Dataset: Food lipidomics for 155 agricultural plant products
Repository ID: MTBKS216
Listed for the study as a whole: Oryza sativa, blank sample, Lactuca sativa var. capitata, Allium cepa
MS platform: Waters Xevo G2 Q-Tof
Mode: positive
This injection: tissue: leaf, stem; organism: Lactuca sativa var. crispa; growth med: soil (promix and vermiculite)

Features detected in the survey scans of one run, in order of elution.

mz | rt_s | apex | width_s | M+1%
149.020 | 331 | 5.0e2 | 15 | -
603.533 | 333 | 1.4e3 | 12 | -
813.632 | 333 | 6.4e2 | 19 | -
870.649 | 333 | 6.4e2 | 10 | -
715.523 | 333 | 4.5e2 | 10 | -
783.575 | 335 | 9.0e2 | 45 | -
893.656 | 335 | 4.3e2 | 11 | -
788.603 | 337 | 1.1e3 | 12 | -
859.645 | 337 | 5.8e2 | 19 | -
952.735 | 337 | 4.5e2 | 9 | -
692.510 | 337 | 4.1e2 | 17 | -
710.461 | 337 | 4.1e2 | 26 | -
859.628 | 339 | 1.3e3 | 23 | -
991.599 | 339 | 1.2e3 | 21 | -
715.500 | 339 | 5.4e2 | 10 | -
1192.837 | 339 | 5.3e2 | 6 | -
915.549 | 340 | 1.4e3 | 10 | -
784.579 | 340 | 1.4e3 | 42 | -
391.282 | 340 | 1.3e3 | 25 | -
398.387 | 340 | 7.4e2 | 6 | -
190.959 | 340 | 5.8e2 | 16 | -
779.538 | 340 | 4.0e2 | 9 | -
1003.752 | 342 | 1.2e3 | 8 | -
855.547 | 342 | 7.6e2 | 15 | -
169.133 | 342 | 5.0e2 | 8 | -
772.639 | 342 | 4.5e2 | 21 | -
690.495 | 343 | 1.7e3 | 7 | -
818.638 | 343 | 1.0e3 | 15 | -
907.693 | 343 | 5.4e2 | 20 | -
772.650 | 343 | 4.6e2 | 15 | -
756.542 | 345 | 1.5e3 | 29 | -
818.653 | 345 | 1.0e3 | 23 | -
800.589 | 345 | 6.6e2 | 12 | -
664.565 | 345 | 3.8e2 | 11 | -
805.674 | 345 | 3.4e2 | 9 | -
845.672 | 347 | 1.2e3 | 13 | -
575.499 | 347 | 1.2e3 | 37 | -
858.692 | 347 | 1.1e3 | 13 | -
429.375 | 347 | 9.5e2 | 15 | -
841.655 | 347 | 9.2e2 | 20 | -
874.666 | 347 | 8.4e2 | 12 | -
894.706 | 347 | 8.3e2 | 17 | -
792.557 | 347 | 6.5e2 | 20 | -
909.542 | 347 | 6.4e2 | 13 | -
778.534 | 347 | 6.2e2 | 26 | -
688.620 | 347 | 5.6e2 | 23 | -
573.480 | 347 | 4.3e2 | 10 | -
888.530 | 350 | 8.8e2 | 15 | -
781.532 | 350 | 7.2e2 | 14 | -
803.642 | 350 | 6.5e2 | 13 | -
1001.755 | 350 | 4.5e2 | 10 | -
689.490 | 350 | 3.8e2 | 27 | -
188.960 | 352 | 1.1e3 | 20 | -
785.583 | 352 | 8.0e2 | 24 | -
716.534 | 352 | 5.4e2 | 15 | -
897.691 | 352 | 4.5e2 | 18 | -
886.526 | 352 | 3.9e2 | 18 | -
870.617 | 354 | 1.2e3 | 11 | -
954.749 | 354 | 6.6e2 | 9 | -
697.482 | 354 | 4.2e2 | 17 | -
688.495 | 356 | 8.0e2 | 13 | -
713.495 | 356 | 5.4e2 | 39 | -
673.484 | 356 | 4.8e2 | 26 | -
689.622 | 356 | 4.0e2 | 12 | -
846.609 | 356 | 4.0e2 | 18 | -
759.576 | 357 | 1.0e3 | 36 | -
426.293 | 357 | 8.9e2 | 16 | -
407.278 | 357 | 6.9e2 | 15 | -
908.730 | 357 | 5.0e2 | 17 | -
1097.774 | 357 | 4.5e2 | 15 | -
784.541 | 357 | 3.9e2 | 15 | -
895.693 | 357 | 3.7e2 | 21 | -
597.477 | 357 | 3.5e2 | 20 | -
424.792 | 357 | 3.4e2 | 15 | -
840.661 | 359 | 1.6e3 | 18 | -
425.290 | 359 | 1.4e3 | 19 | -
630.584 | 359 | 1.3e3 | 9 | -
771.653 | 359 | 8.6e2 | 10 | -
895.568 | 359 | 7.2e2 | 18 | -
424.786 | 359 | 7.0e2 | 18 | -
787.587 | 359 | 4.3e2 | 20 | -
480.484 | 360 | 1.7e3 | 6 | -
748.587 | 360 | 1.5e3 | 9 | -
886.723 | 360 | 9.2e2 | 7 | -
1074.794 | 360 | 6.5e2 | 10 | -
765.634 | 360 | 5.9e2 | 12 | -
980.737 | 360 | 4.8e2 | 14 | -
363.269 | 362 | 1.0e3 | 11 | -
1004.783 | 362 | 8.9e2 | 14 | -
1029.784 | 362 | 6.6e2 | 12 | -
778.535 | 362 | 6.4e2 | 16 | -
851.613 | 362 | 6.0e2 | 14 | -
1028.769 | 362 | 5.6e2 | 12 | -
766.618 | 362 | 5.3e2 | 14 | -
873.775 | 364 | 8.0e2 | 13 | -
845.599 | 366 | 7.7e2 | 18 | -
872.941 | 366 | 6.4e2 | 11 | -
873.447 | 368 | 1.5e3 | 12 | -
593.265 | 368 | 7.2e2 | 19 | -
717.531 | 368 | 5.9e2 | 7 | -
